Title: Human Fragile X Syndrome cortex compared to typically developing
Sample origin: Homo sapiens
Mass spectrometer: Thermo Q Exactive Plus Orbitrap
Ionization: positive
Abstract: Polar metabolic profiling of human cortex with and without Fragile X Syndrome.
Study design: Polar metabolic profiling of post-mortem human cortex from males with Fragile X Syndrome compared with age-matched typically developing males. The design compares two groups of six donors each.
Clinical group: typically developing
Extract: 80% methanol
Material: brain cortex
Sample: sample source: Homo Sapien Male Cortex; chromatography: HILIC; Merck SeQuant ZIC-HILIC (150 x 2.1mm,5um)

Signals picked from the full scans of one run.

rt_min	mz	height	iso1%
9.36	227.064	9.0e4	-
9.36	118.123	7.2e4	-
9.38	159.149	4.0e5	-
9.38	284.085	2.3e5	-
9.38	347.229	1.6e5	-
9.38	282.035	1.2e5	-
9.38	257.074	1.1e5	-
9.38	300.059	1.0e5	-
9.38	241.986	7.7e4	-
9.38	593.905	7.2e4	-
9.38	183.186	7.1e4	-
9.38	128.107	6.2e4	-
9.38	159.100	6.1e4	-
9.38	145.134	6.1e4	-
9.38	417.220	6.0e4	-
9.38	118.091	5.0e4	-
9.41	234.145	5.2e5	14
9.41	204.134	4.5e5	-
9.41	261.156	3.2e5	-
9.41	263.013	2.8e5	-
9.41	278.987	9.3e4	-
9.41	332.204	8.1e4	-
9.41	84.012	8.0e4	-
9.41	118.082	5.7e4	-
9.43	289.162	2.2e5	-
9.43	277.122	1.5e5	-
9.43	305.145	1.4e5	-
9.43	259.092	1.2e5	-
9.43	144.138	7.7e4	-
9.43	677.638	7.6e4	-
9.43	383.105	6.4e4	-
9.46	232.140	5.9e5	10
9.46	233.149	5.7e5	-
9.46	205.022	1.2e5	-
9.46	288.119	8.7e4	-
9.46	343.012	7.8e4	-
9.46	245.077	7.4e4	-
9.46	185.990	7.2e4	-
9.46	316.284	5.7e4	-
9.46	286.238	4.4e4	-
9.48	187.071	5.2e5	11
9.48	277.139	4.4e5	13
9.48	175.083	1.7e5	-
9.48	291.130	1.4e5	-
9.48	148.072	1.4e5	-
9.48	176.067	1.2e5	-
9.48	100.025	5.4e4	-
9.48	193.122	5.0e4	-
9.50	164.008	3.7e5	-
9.50	191.066	2.6e5	-
9.50	292.114	1.8e5	-
9.50	220.004	1.4e5	-
9.50	191.103	1.1e5	-
9.50	120.966	8.9e4	-
9.50	172.112	7.1e4	-
9.50	180.087	6.6e4	-
9.50	321.952	6.2e4	-
9.50	285.021	5.8e4	-
9.53	283.045	3.2e5	-
9.53	100.076	1.3e5	-
9.53	266.080	6.9e4	-
9.53	428.275	6.8e4	-
9.53	766.930	6.8e4	-
9.53	423.100	6.4e4	-
9.53	339.264	5.4e4	-
9.53	174.076	4.7e4	-
9.53	116.062	4.4e4	-
9.55	305.027	1.5e5	-
9.55	422.978	7.5e4	-
9.55	137.107	6.0e4	-
9.55	151.983	5.1e4	-
9.55	101.108	4.6e4	-
9.55	141.091	4.5e4	-
9.55	109.102	4.5e4	-
9.58	335.064	8.2e4	-
9.58	646.626	8.0e4	-
9.58	277.096	6.3e4	-
9.58	330.130	5.4e4	-
9.58	706.367	5.3e4	-
9.58	115.095	4.9e4	-
9.58	98.060	4.8e4	-
9.60	235.092	6.0e5	10
9.60	344.085	3.9e5	-
9.60	592.933	1.7e5	-
9.60	190.107	1.3e5	-
9.60	299.970	1.2e5	-
9.60	270.064	6.7e4	-
9.63	230.102	5.1e5	-
9.63	162.076	1.8e5	-
9.63	379.936	9.5e4	-
9.63	212.105	7.2e4	-
9.63	172.133	4.7e4	-
9.65	384.150	3.1e5	17
9.65	565.799	1.2e5	-
9.65	664.742	9.3e4	-
9.65	502.945	8.1e4	-
9.65	177.958	4.6e4	-
9.67	221.077	5.9e5	-
9.67	565.924	1.6e5	-
9.67	293.098	9.7e4	-
